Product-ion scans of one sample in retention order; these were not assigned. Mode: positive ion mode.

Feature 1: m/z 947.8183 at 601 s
strong (>30%): 930.7619 650.5228 648.5067 602.5218 601.5188
medium (5-30%): 649.5197 647.5032 626.5242 625.5162 600.5074 599.5040 311.2381
weak (<5%): 944.7473 912.7525 628.5366 624.5067 340.2931 339.2903 338.2778 337.2746 312.2410 293.2267

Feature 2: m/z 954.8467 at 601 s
strong (>30%): 954.8423
medium (5-30%): 102.1291
weak (<5%): 952.7682 952.7241 937.7261 671.5017 626.4965 603.5305 591.5331 88.1135 74.0984 60.0827

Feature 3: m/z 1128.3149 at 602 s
strong (>30%): 1128.3099
medium (5-30%): 429.0915 355.0695
weak (<5%): 1111.2797 651.1636 577.1252 503.1124 415.0250 400.9760 369.1230 341.0199 326.9648 295.1045 281.0536 266.9921 221.0855 147.0653

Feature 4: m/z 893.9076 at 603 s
strong (>30%): 806.5699 606.5378 605.5448 580.5317 579.5250 578.5198 577.5182 89.1162 88.1136
medium (5-30%): 876.7698 876.7393 825.7068 634.5841 634.5541 633.5635 632.5849 620.5248 619.5373 619.5153 604.5356 603.5239 601.5229 594.5095 576.5024 184.0745 117.1460 116.1460 88.0834
weak (<5%): 876.6911 875.7803 597.4935 593.5223 593.4913 576.3864 575.4936

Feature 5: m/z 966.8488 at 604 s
strong (>30%): 966.8356
medium (5-30%): 949.7801 577.5187 575.5038 88.1140
weak (<5%): 946.7876 931.7731 693.5413 669.5487 665.5269 655.5665 655.5448 653.5417 649.5154 647.5020 625.5180 605.5536 603.5328 601.5147

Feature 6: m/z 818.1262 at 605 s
strong (>30%): 760.5875 184.0750
medium (5-30%): 575.5044 547.4338 545.4625 545.4394

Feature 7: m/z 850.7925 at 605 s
strong (>30%): 605.5317 604.5308 579.5152 578.5106 577.5067 576.4992 575.4954 553.4987 552.4967 551.4897 550.4833 549.4799
medium (5-30%): 833.7386 603.5276 602.5227 574.4933 548.4754
weak (<5%): 815.7085 763.6039

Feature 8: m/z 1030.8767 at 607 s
strong (>30%): 1030.8658 935.5574
medium (5-30%): 995.6587 965.6091 872.7756 102.1295
weak (<5%): 1013.6807 995.6253 935.5200 929.6722 683.2568 624.5024 575.4976 447.1278 373.1071 371.0944 359.0644 358.0595 357.0733 355.0673 343.0073 341.0196 299.0864 281.0534 207.0405 175.1426 100.1113 88.1145

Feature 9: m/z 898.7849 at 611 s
strong (>30%): 898.7800 881.7538 603.5286 601.5151 599.4995
medium (5-30%): 863.7460 627.5331 625.5163 575.5016 339.2894 337.2740 263.2370
weak (<5%): 895.9051 573.4856 525.4658 319.2628 265.2527 261.2218 245.2265

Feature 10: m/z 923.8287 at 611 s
strong (>30%): 906.7603 650.5214 624.5065 578.5204 577.5172 576.5060 575.5027
medium (5-30%): 649.5186 626.5222 625.5198 623.5033 604.5367 602.5230 601.5190 339.2901 313.2703 312.2415 311.2376 293.2271
weak (<5%): 920.8270 888.7482 652.5386 603.5350 340.2938 314.2708 294.2304 269.2258 265.2527 239.2374

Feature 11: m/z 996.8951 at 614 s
strong (>30%): 996.8841
medium (5-30%): 651.5343 116.1441 88.1136
weak (<5%): 979.7922 695.5032 649.5190 623.5009 605.5436 604.5364 577.5141 89.1167

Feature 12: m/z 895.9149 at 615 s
strong (>30%): 808.5752 88.1135
medium (5-30%): 878.7130 623.5059 622.4809 613.6324 613.6130 613.5927 612.6078 607.5540 603.5349 580.5142 579.5377 579.5187 578.5260 577.5238 563.5018 552.5002 551.5073 550.4901 549.4889 265.2733 264.2704 184.0729 116.1426 89.1167
weak (<5%): 780.5596 550.4648

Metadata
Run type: pooled QC
Method: positive mode
Study: Metabolomics Workbench ST000674 - GNPS - Bmal1-ethanol based diet and liver injury
